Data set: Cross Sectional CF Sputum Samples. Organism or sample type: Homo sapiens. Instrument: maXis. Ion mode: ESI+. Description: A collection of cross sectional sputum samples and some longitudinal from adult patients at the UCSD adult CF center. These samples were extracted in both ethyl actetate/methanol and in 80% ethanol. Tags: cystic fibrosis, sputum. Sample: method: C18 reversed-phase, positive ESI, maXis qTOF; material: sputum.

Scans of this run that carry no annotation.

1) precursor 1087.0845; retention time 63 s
114.8788,6 120.0608,5 166.0730,10 175.1080,5 186.8230,7 204.0247,6 214.0496,6 345.0156,7 359.1259,5 375.1381,6 427.1497,6 801.1359,6 840.0380,6 854.5444,5 922.0060,100 923.0034,17 924.0173,7 1039.7104,6

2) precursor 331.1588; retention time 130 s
86.0784,15 87.0366,15 102.0443,10 105.0172,39 125.8721,12 129.0865,17 130.0685,12 132.0847,12 149.0462,100 150.0515,17 153.0245,11 154.0838,23 155.0428,12 183.0866,11 188.0616,12 196.0983,12 242.0930,11 289.9652,11

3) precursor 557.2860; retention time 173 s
129.0910,23 155.0665,38 213.1152,23 214.1154,21 215.1327,21 230.1050,29 244.1211,60 245.1715,24 266.1036,100 267.1112,32 335.1678,25 363.1602,50 376.1981,22 407.2265,27 411.2333,40 424.7239,23 425.2263,24 425.7389,20

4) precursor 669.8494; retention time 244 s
120.0649,100 166.0715,60 217.0695,23 219.1392,24 229.1447,41 313.1465,69 377.2127,34 400.7262,21 430.2483,43 456.3132,36 458.2285,21 486.2072,23 539.2448,37 540.2463,22 596.1179,21 666.8784,22 667.3723,32 669.8438,32

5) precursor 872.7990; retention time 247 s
67.9532,12 138.0371,12 215.1256,13 279.1280,100 280.1268,15 447.2207,16 458.2376,25 544.2838,14 555.1968,12 557.2997,22 643.2668,12 674.3318,13 709.3025,13 735.8377,13 835.4273,12 836.4313,13 870.3544,15 871.0814,14

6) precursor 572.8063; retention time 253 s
120.0668,26 130.0474,29 159.0795,60 169.0629,23 197.1157,21 199.0715,24 199.0968,22 213.1445,23 215.1314,24 239.0649,23 256.0978,39 273.1232,100 283.1159,26 301.1223,58 302.1257,22 303.1686,23 397.1785,24 416.2595,24

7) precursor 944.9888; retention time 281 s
86.0802,64 132.0900,64 187.0942,100 203.1284,53 245.1089,53 274.0779,52 362.0024,56 390.2263,51 410.2815,55 459.2182,57 528.1797,58 560.3375,60 570.2772,62 689.2847,53 801.5414,73 858.4600,52 913.0311,57 945.0010,57

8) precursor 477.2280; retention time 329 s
120.9842,9 121.1088,13 135.1073,9 172.0618,10 209.0676,10 210.1183,13 217.0795,10 220.2633,13 255.1000,10 266.1458,100 267.1508,15 282.9099,9 337.1992,14 352.9781,10 368.9573,9 372.9968,10 381.2336,11 382.1282,10

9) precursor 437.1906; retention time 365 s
98.0551,7 107.0655,5 135.1050,4 206.9374,5 227.1916,5 240.9593,5 260.0390,5 291.1073,4 303.1098,11 304.1806,4 321.1934,4 335.1364,6 339.1003,4 342.1933,4 363.2065,4 419.1760,4 435.2119,4 437.1874,100

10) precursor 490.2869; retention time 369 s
91.0345,12 104.0892,60 105.0924,13 146.9671,56 177.0921,14 184.0630,21 185.0665,11 283.7901,11 285.2346,50 286.2446,12 387.1803,23 395.2259,14 431.2110,100 432.2191,25 434.2133,12 447.1703,12 448.1883,13 490.2902,19

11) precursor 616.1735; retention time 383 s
93.0507,6 120.0677,8 158.0127,6 257.0054,6 264.9959,6 265.2743,6 282.2782,9 292.2105,7 337.2709,18 338.2758,14 426.9855,6 509.2186,7 543.1421,7 557.1608,15 558.1596,17 559.1619,8 614.1758,13 616.1737,100

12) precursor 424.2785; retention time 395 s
84.0630,14 88.0562,14 98.9648,13 123.9991,12 130.8704,11 132.0992,11 154.9992,14 162.9667,11 171.1140,11 175.0950,16 180.9972,12 189.9283,11 252.2605,100 293.8645,11 303.0029,14 332.2312,11 350.2408,21 422.2218,13

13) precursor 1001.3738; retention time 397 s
205.0546,42 265.1492,27 275.1345,25 293.1455,62 294.1494,32 303.1309,18 313.1532,100 314.1569,31 333.1622,24 361.1377,21 387.1330,23 389.1366,28 407.1433,22 481.1828,32 501.1881,80 502.1943,28 503.1876,22 523.1743,17

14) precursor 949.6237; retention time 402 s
121.0717,8 140.9228,8 181.9425,8 184.0608,65 185.0673,9 190.0544,8 227.1646,8 245.1059,8 275.1231,8 436.2727,13 454.2879,30 496.3376,100 497.3363,40 498.2541,52 508.9092,8 518.3097,22 683.5144,8 742.3499,8

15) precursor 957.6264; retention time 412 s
104.0900,14 184.0622,34 339.2822,29 340.2903,8 438.2944,25 459.2396,10 462.2945,8 480.3056,42 481.3005,11 496.3401,26 518.3175,100 519.3204,36 520.3220,10 520.3773,7 522.3522,49 522.4027,13 523.3546,11 524.2697,12

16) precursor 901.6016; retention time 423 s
104.0939,26 284.2873,14 420.2867,12 438.2932,51 439.3002,21 464.3081,100 465.3160,34 471.2771,15 473.2671,13 486.2794,17 502.3354,21 504.3395,18 508.2591,16 530.3478,17 531.3653,26 544.3343,22 544.3737,13 627.5535,13

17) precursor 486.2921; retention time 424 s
98.9657,13 104.0881,22 120.9500,16 124.9837,18 154.9975,14 173.0089,12 176.9799,55 177.9750,12 186.0661,11 239.2242,18 313.2652,51 314.2707,21 363.2833,10 425.2357,17 426.2384,11 443.2473,100 444.2507,29 486.2906,12

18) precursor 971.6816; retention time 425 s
75.0879,2 104.0892,5 279.3369,3 335.0382,2 488.3008,4 489.3128,3 505.3461,3 506.3604,6 507.3702,3 508.2776,4 508.3738,100 509.2824,3 509.3778,32 510.3576,14 511.3618,3 522.3577,2 530.3500,6 532.3354,3

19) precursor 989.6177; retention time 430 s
292.2921,11 341.2995,18 341.3293,9 342.3007,19 421.2664,14 464.3096,100 465.3147,32 466.3110,13 476.3194,15 482.3542,14 488.2829,10 522.3409,11 524.3710,12 528.3356,12 530.3909,13 531.3514,10 534.2841,11 548.2837,11

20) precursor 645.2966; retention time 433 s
95.0290,15 133.0722,17 213.1172,17 235.0981,14 281.0839,14 286.9830,82 305.0167,15 306.2853,13 333.1885,17 341.2940,25 342.3000,14 344.1931,14 465.2336,100 466.2346,23 467.2300,15 491.2174,14 610.2471,13 645.2931,29

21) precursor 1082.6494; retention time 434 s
95.0716,3 160.0585,3 310.2989,4 339.2795,2 340.3002,3 341.2993,100 341.3789,2 342.3028,23 342.3660,3 343.3061,4 464.3083,6 480.2922,3 481.3086,3 482.3203,66 483.3244,29 484.3242,5 490.3187,3 623.3119,3

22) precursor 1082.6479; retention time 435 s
220.1394,4 253.9645,6 310.3098,7 340.6797,5 341.2995,100 342.3025,43 343.3029,7 464.3005,6 480.2954,7 482.3203,83 483.3241,31 484.3280,9 487.2774,5 490.3364,4 623.3104,5 645.3179,4 784.5515,6 1075.6227,8

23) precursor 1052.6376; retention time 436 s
106.0325,25 120.0651,13 263.0062,14 298.3055,19 341.2933,29 354.3015,14 373.4346,13 421.2696,13 452.3108,100 453.3112,33 508.2910,25 509.3015,14 511.3292,13 526.1478,14 526.3052,56 527.3110,20 556.3824,30 570.2736,19

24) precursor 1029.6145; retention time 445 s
104.0904,10 341.2947,6 482.3232,5 487.2804,8 489.2765,8 504.3041,22 505.3075,14 506.3209,6 524.3667,25 526.3750,9 545.5482,5 546.3510,100 547.3526,43 548.2945,26 548.3640,11 548.4819,6 549.2988,7 550.3815,7

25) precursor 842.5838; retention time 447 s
104.0879,14 184.0613,10 207.9970,5 229.9479,7 249.2380,5 313.7021,6 380.8395,7 487.2812,39 487.8749,6 488.2839,6 524.3656,7 525.4482,6 545.7201,6 546.3493,100 547.3550,43 548.3559,17 549.5720,6 771.9140,6

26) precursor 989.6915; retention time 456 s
104.0887,4 111.0038,3 184.0611,8 294.3112,4 341.3017,3 421.2648,3 466.3258,52 467.3283,14 468.3385,5 488.3034,5 524.3702,100 525.3704,47 525.4709,3 526.3126,7 526.3713,7 550.3851,10 551.3838,3 551.4608,3

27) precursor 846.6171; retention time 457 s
104.0909,15 170.1143,14 184.0609,27 225.0811,12 294.2022,12 294.3079,13 350.3837,13 466.3293,14 479.3241,13 487.2801,27 488.2769,13 513.2960,14 546.3478,100 547.3495,32 573.3823,13 574.3869,16 788.5665,16 807.9974,20

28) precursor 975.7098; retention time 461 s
104.0888,10 160.0184,10 173.0073,11 294.2976,10 466.3277,35 471.2820,16 488.3064,10 489.3102,9 492.3397,12 508.3744,59 509.3770,12 510.2945,20 510.3879,100 511.3910,15 514.3223,15 515.3260,16 532.3686,26 853.8076,10

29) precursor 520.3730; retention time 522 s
95.0659,70 104.0364,49 134.9966,47 137.0580,51 140.0579,67 141.0575,47 167.0401,41 184.0620,49 209.2548,44 307.0690,46 315.9881,39 346.3359,39 348.3518,100 349.3586,81 366.3676,73 445.0211,44 463.7800,43 502.3524,44

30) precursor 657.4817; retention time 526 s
113.0027,7 123.0641,7 134.0096,7 135.1004,7 138.0115,8 171.1013,8 184.0565,7 204.0773,7 221.1051,9 318.9951,7 323.0807,7 351.2233,100 352.2243,22 353.2233,12 451.1054,7 473.3020,9 527.3390,9 571.2275,10
